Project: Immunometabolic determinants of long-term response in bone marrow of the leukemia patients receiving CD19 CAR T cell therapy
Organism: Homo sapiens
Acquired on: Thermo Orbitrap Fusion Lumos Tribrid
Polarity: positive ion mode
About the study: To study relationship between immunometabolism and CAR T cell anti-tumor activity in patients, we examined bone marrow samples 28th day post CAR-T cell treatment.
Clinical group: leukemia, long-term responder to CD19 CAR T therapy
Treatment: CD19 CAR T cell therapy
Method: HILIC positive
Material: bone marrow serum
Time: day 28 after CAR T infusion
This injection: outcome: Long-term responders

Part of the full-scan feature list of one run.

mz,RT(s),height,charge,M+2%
456.9658,452,4.2e5,-,-
165.0134,452,3.7e5,-,-
490.9631,452,3.3e5,-,-
271.9730,452,1.5e5,-,-
226.9881,453,6.3e5,-,-
104.9976,453,3.3e5,-,-
538.9687,453,3.1e5,-,-
245.1609,453,2.8e5,-,-
266.1732,453,1.8e5,-,-
526.9875,453,1.7e5,-,-
463.0153,453,1.7e5,-,-
271.0019,453,1.7e6,-,-
128.9535,453,1.1e6,-,-
292.9600,453,1.0e6,-,-
408.9603,453,4.5e5,-,-
326.9571,453,3.4e5,-,-
166.0863,453,2.2e5,-,-
267.1430,453,1.5e5,-,-
394.0436,454,1.5e6,1,23
476.0465,454,1.4e6,-,-
230.0377,454,1.1e6,-,-
558.0494,454,8.0e5,-,-
374.9626,454,7.2e5,-,-
118.0862,454,6.4e5,-,-
263.1369,454,2.5e5,-,-
640.0524,454,2.4e5,-,-
188.0680,454,2.2e5,-,-
421.2328,454,2.9e5,-,-
268.9665,454,2.4e5,-,-
478.0551,454,2.0e5,-,-
104.0707,455,9.4e5,-,-
74.0964,455,6.5e5,-,-
436.0169,455,4.3e5,-,-
292.0684,455,3.4e5,-,-
328.9665,455,1.8e5,-,-
437.0231,456,1.0e6,-,-
249.0260,456,8.6e5,-,-
194.1174,456,5.1e5,-,-
519.0254,456,4.6e5,-,-
166.0166,456,3.7e5,-,-
241.1547,456,2.3e5,-,-
336.1161,456,1.8e5,-,-
162.9978,456,1.9e6,-,-
184.9799,456,1.7e6,-,-
329.0135,456,1.3e6,-,-
307.0317,456,7.6e5,-,-
266.9832,457,1.2e6,-,-
348.9859,457,7.7e5,-,-
430.9890,457,4.4e5,-,-
512.9912,457,2.8e5,-,-
246.9635,457,2.0e5,-,-
164.0295,457,1.8e5,-,-
233.0509,457,1.5e5,-,-
80.1310,457,1.8e6,-,-
186.9876,457,4.5e5,-,-
104.9879,457,3.2e5,-,-
267.0890,458,1.8e6,1,6
128.9535,458,1.1e6,-,-
292.9599,458,9.5e5,-,-
271.0024,458,8.8e5,-,-
679.0132,458,5.9e5,-,-
408.9601,458,3.6e5,-,-
598.0138,458,3.3e5,-,-
246.9511,458,3.2e5,-,-
322.9703,458,2.7e5,-,-
349.0918,458,2.6e5,-,-
556.9952,458,2.6e5,-,-
245.1067,458,1.9e5,-,-
144.1019,458,1.9e5,-,-
252.1571,458,1.7e5,-,-
374.9626,458,5.3e5,-,-
456.9656,458,2.9e5,-,-
140.0018,458,2.3e5,-,-
311.0092,458,2.3e5,-,-
316.1157,459,3.5e5,-,-
282.9778,459,3.4e5,-,-
104.9882,459,2.8e5,-,-
198.1101,459,2.6e5,-,-
148.0427,459,1.5e5,-,-
244.9541,460,9.9e5,-,-
140.0682,460,4.3e5,-,-
176.1281,460,3.4e5,-,-
170.0246,460,2.8e5,-,-
153.0635,460,2.1e5,-,-
201.9838,460,1.1e6,-,-
267.9300,460,5.1e5,-,-
245.9478,460,4.6e5,-,-
327.2508,460,3.5e5,-,-
251.1367,460,3.5e5,-,-
349.9328,460,2.5e5,-,-
118.9716,460,2.2e5,-,-
273.1673,460,1.8e5,-,-
217.1047,461,1.5e6,-,-
173.0785,461,7.4e5,-,-
134.0188,461,4.4e5,-,-
298.0252,461,4.2e5,-,-
261.1311,461,3.7e5,1,-
213.0111,461,3.6e5,-,-
357.2611,461,3.4e5,-,-
288.1209,461,2.1e5,-,-
123.0553,461,2.0e5,-,-
295.0141,461,1.7e5,-,-
310.2353,461,1.6e5,-,-
380.0278,461,1.6e5,-,-
231.0354,461,8.3e5,-,-
313.2351,461,5.6e5,1,-
313.0385,461,5.5e5,-,-
250.1778,461,3.9e5,-,-
191.0290,461,3.4e5,-,-
90.0549,461,2.8e5,-,-
395.0416,461,2.7e5,-,-
426.9876,461,2.1e5,-,-
399.1484,461,1.9e5,-,-
255.0976,461,1.9e5,-,-
337.1047,461,1.6e5,-,-
477.0453,461,1.6e5,-,-
344.9846,462,5.1e5,-,-
271.9729,462,1.8e5,-,-
117.0658,462,1.4e6,1,-
161.0298,462,8.4e5,-,-
230.0377,462,7.8e5,-,-
74.0964,462,6.9e5,1,-
139.0478,462,4.5e5,-,-
162.0761,462,2.9e5,-,-
325.0359,462,2.8e5,-,-
243.0330,462,2.4e5,-,-
148.0345,463,1.6e6,-,-
104.0707,463,1.4e6,1,-
83.0604,463,5.0e5,-,-
86.0600,464,1.7e5,-,-
280.9543,464,1.8e5,-,-
187.0060,465,2.5e5,-,-
178.2898,465,2.3e5,-,-
118.0863,465,8.2e5,-,-
225.1211,467,6.7e5,1,-
203.1390,467,1.4e6,1,-
247.1030,467,1.7e5,-,-
104.9883,467,1.5e5,-,-
140.0931,468,2.4e5,-,-
125.1073,468,6.2e5,-,-
262.9817,469,4.7e5,-,-
124.0869,469,4.0e5,-,-
215.1253,469,1.8e5,-,-
118.0862,470,5.4e5,-,-
151.0965,470,3.4e5,-,-
74.0964,471,9.0e5,-,-
83.0604,471,6.2e5,-,-
86.0964,471,3.8e5,-,-
160.1332,471,1.9e5,-,-
104.1071,471,1.7e5,-,-
464.2827,471,4.8e5,1,-
693.3623,471,2.2e5,-,-
158.9641,471,1.8e5,-,-
195.0240,472,1.5e5,-,-
125.1073,473,7.4e5,1,-
83.0604,473,7.0e5,-,-
74.0964,474,9.9e5,-,-
124.0869,474,4.8e5,1,-
118.1226,474,3.8e5,-,-
106.0862,474,3.7e5,-,-
198.0874,474,2.8e5,-,-
146.0813,474,1.9e5,-,-
302.9398,474,1.8e5,-,-
80.9478,474,2.9e5,-,-
147.0029,475,2.3e5,-,-
266.0976,476,1.3e6,1,-
103.0389,476,6.6e5,-,-
166.0837,476,4.7e5,-,-
116.0706,476,4.1e5,-,-
318.1915,476,1.7e5,-,-
298.0251,477,1.3e6,1,-
200.0683,477,3.6e5,-,-
409.0547,477,2.4e5,-,-
256.0143,477,2.2e5,-,-
178.2897,477,2.2e5,-,-
218.9877,477,1.8e5,-,-
323.2176,477,1.4e6,-,-
125.0209,477,1.0e6,-,-
327.0516,477,9.2e5,-,-
216.0220,477,7.8e5,-,-
85.0284,477,3.4e5,-,-
162.3961,477,2.7e5,-,-
189.1234,477,2.4e5,-,-
178.2874,477,2.2e5,-,-
161.8283,477,2.0e5,-,-
273.9806,477,1.8e5,-,-
160.1084,477,1.7e5,-,-
159.9182,477,1.7e5,-,-
163.1093,478,1.7e6,1,-
103.0390,478,1.4e6,-,-
245.0485,478,9.5e5,-,-
176.0294,478,6.9e5,-,-
140.0019,478,4.4e5,-,-
211.1053,478,2.5e5,-,-
369.0621,478,1.7e5,-,-
86.0600,478,3.1e5,-,-
287.0593,478,2.6e5,-,-
164.3522,478,2.0e5,-,-
147.0765,479,6.0e5,-,-
118.0862,479,5.7e5,-,-
135.0222,479,2.6e5,-,-
134.0811,479,2.1e5,-,-
114.0662,480,3.8e5,-,-
398.0998,480,2.2e5,-,-
287.0704,481,5.9e5,-,-
126.1365,481,1.8e6,-,-
210.0849,481,1.2e6,1,-
146.0924,481,7.9e5,1,-
329.0922,481,6.9e5,-,-
83.0603,481,6.3e5,-,-
133.0737,481,3.9e5,-,-
307.1104,481,3.5e5,-,-
258.0438,481,3.0e5,-,-
414.3006,481,1.5e5,-,-
232.0670,482,2.4e5,-,-
171.0764,482,2.1e5,-,-
548.2911,482,3.7e5,1,-
553.2467,482,2.0e5,1,-
265.1772,483,2.9e5,-,-
132.1019,483,2.6e5,-,-
80.1310,483,1.2e6,-,-
97.0760,483,3.0e5,-,-
351.0014,483,2.0e5,-,-
128.9535,484,5.5e5,-,-
135.0028,484,1.7e5,-,-
172.1332,485,7.4e5,1,-
139.1230,485,3.4e5,-,-
180.9785,485,2.7e5,-,-
170.1003,485,1.8e5,-,-
74.0964,485,1.1e6,-,-
225.2075,485,8.7e5,-,-
118.1226,485,3.6e5,-,-
344.9846,485,1.5e5,-,-
144.1019,486,8.4e5,1,-
124.0869,486,5.4e5,-,-
262.9816,486,3.1e5,-,-
699.1477,486,2.1e5,1,-
655.1843,486,6.0e5,1,9
217.1547,486,5.1e5,-,-
173.0785,486,5.0e5,-,-
677.1659,486,3.5e5,1,-
439.1599,486,2.4e5,1,-
202.2165,486,2.0e5,-,-
240.0616,486,1.9e5,-,-
421.1494,486,1.7e5,1,-
650.2288,487,1.5e6,1,8
83.0603,487,8.0e5,-,-
504.2649,487,7.3e5,1,5
81.0447,487,3.6e5,-,-
509.2201,487,3.5e5,1,-
74.0964,488,1.1e6,-,-
74.0600,488,2.2e5,-,-
377.1664,488,2.2e5,-,-
219.0717,489,7.8e5,-,-
399.2506,489,3.6e5,-,-
175.1078,489,1.8e6,1,-
229.1548,489,1.7e6,1,-
197.0897,489,1.5e6,1,-
328.0356,489,2.1e5,-,-
220.1333,489,1.8e5,-,-
102.0549,490,1.2e6,1,-
414.3003,490,1.1e6,1,-
643.3797,490,5.7e5,1,-
648.3350,490,3.5e5,1,-
246.0326,490,3.2e5,-,-
140.0430,490,3.1e5,-,-
432.3107,490,2.3e5,1,-
162.0250,490,2.2e5,-,-
387.0727,490,1.6e5,-,-
116.0706,491,3.8e5,-,-
446.1096,491,2.8e5,-,-
203.1390,491,2.5e5,-,-
363.0283,491,2.0e5,-,-
74.0600,491,1.5e6,-,-
305.0698,491,1.4e6,1,-
118.0862,491,5.8e5,-,-
117.0658,491,1.6e5,-,-
80.1310,492,1.1e6,-,-
460.2387,492,9.7e5,1,-
314.0701,492,8.8e5,1,-
151.0478,492,6.4e5,-,-
465.1939,492,4.6e5,1,-
455.1099,492,4.1e5,1,-
407.1651,492,3.5e5,-,-
231.1453,492,2.9e5,-,-
323.0704,492,2.8e5,-,-
464.1100,492,2.4e5,-,-
101.0710,492,2.3e5,-,-
130.0629,492,1.9e5,-,-
433.1284,492,1.6e5,-,-
182.1152,494,2.4e5,-,-
74.0964,494,1.2e6,1,-
104.0706,494,3.0e5,-,-
174.0874,494,2.1e5,-,-
140.0019,495,6.9e5,-,-
231.1704,495,4.2e5,-,-
134.0812,495,2.9e5,-,-
367.1499,495,2.9e5,-,-
221.9881,495,1.7e5,-,-
125.1073,495,1.0e6,-,-
90.0549,495,7.1e5,-,-
416.2127,497,1.3e6,1,-
217.1296,497,8.8e5,1,-
421.1681,497,7.3e5,1,-
443.1501,497,2.3e5,-,-
120.0032,497,1.5e6,-,-
106.0862,497,7.4e5,-,-
97.0760,497,3.6e5,-,-
408.3085,497,1.7e5,-,-
102.0372,497,1.6e5,-,-
148.0427,498,1.7e6,1,4
202.0063,498,2.0e5,-,-
332.0330,498,1.6e5,-,-
354.0149,498,1.5e5,-,-
212.9746,498,4.8e5,-,-
295.1290,498,4.2e5,1,-
259.0925,498,2.8e5,-,-
190.9927,499,1.4e6,1,-
76.0393,499,4.4e5,-,-
266.1729,499,2.4e5,-,-
284.0094,499,2.3e5,-,-
87.0440,499,2.2e5,-,-
302.9695,499,1.9e5,-,-
299.0204,499,1.7e5,-,-
372.1864,500,1.3e6,1,-
377.1418,500,1.0e6,1,-
430.2952,500,3.9e5,1,-
399.1238,500,2.7e5,-,-
412.2847,500,2.2e5,1,-
659.3747,500,2.1e5,1,-
448.3057,500,1.8e5,-,-
664.3302,500,1.6e5,-,-
83.0603,501,9.0e5,-,-
314.0848,501,5.9e5,1,-
283.0835,501,4.6e5,-,-
166.0863,501,3.9e5,1,-
244.0752,501,3.3e5,-,-
261.1017,501,2.9e5,-,-
250.1779,501,2.4e5,-,-
336.0666,501,2.0e5,-,-
178.2879,501,1.8e5,-,-
176.1282,501,1.7e5,-,-
417.1979,501,1.6e5,-,-
247.1667,501,5.8e5,-,-
274.0922,501,5.8e5,1,-
124.0869,501,5.7e5,-,-
532.2514,501,4.4e5,1,-
278.1387,501,4.3e5,-,-
118.1226,501,4.0e5,-,-
692.2986,501,1.9e5,1,-
643.3796,502,1.2e6,1,7
339.2681,502,8.6e5,1,-
261.1446,502,7.8e5,-,-
129.0658,502,7.5e5,-,-
450.3212,502,7.4e5,1,-
608.3428,502,3.7e5,1,-
321.2577,502,2.7e5,-,-
91.0542,502,2.1e5,-,-
203.1026,502,2.0e5,-,-
118.0651,502,2.0e5,-,-
202.1802,502,1.8e5,-,-
283.1264,502,1.6e5,-,-
238.1437,502,1.5e5,-,-
126.1364,503,1.7e6,-,-
106.0862,503,8.5e5,1,-
245.0769,503,8.5e5,1,-
670.3168,503,6.3e5,1,-
122.0812,503,4.0e5,-,-
130.0498,503,2.8e5,-,-
201.1638,503,1.8e5,-,-
328.1602,503,7.0e5,1,-
284.1340,503,2.5e5,-,-
149.0961,503,2.5e5,-,-
355.0976,503,1.9e5,-,-
140.0019,504,7.8e5,1,-
464.2827,504,1.7e5,-,-
191.1027,505,4.5e5,-,-
110.0712,505,2.9e5,-,-
144.9822,505,2.2e5,-,-
213.0846,505,2.2e5,-,-
235.0667,505,1.9e5,-,-
74.0964,505,1.2e6,-,-
140.0019,505,8.4e5,1,-
325.0772,505,6.0e5,1,-
124.0869,505,5.8e5,1,-
181.0285,505,5.4e5,-,-
128.9535,505,3.3e5,-,-
303.0953,505,3.1e5,1,-
223.0190,505,2.9e5,-,-
347.0592,505,2.6e5,-,-
120.0808,505,2.5e5,-,-
240.0728,505,2.3e5,-,-
270.0019,505,1.7e5,-,-
196.0016,506,2.5e5,-,-
241.0674,506,1.9e5,-,-
159.9700,506,1.6e5,-,-
262.0548,506,1.5e5,-,-
219.0854,507,8.1e5,-,-
104.1068,507,3.9e5,-,-
152.0376,507,2.7e5,-,-
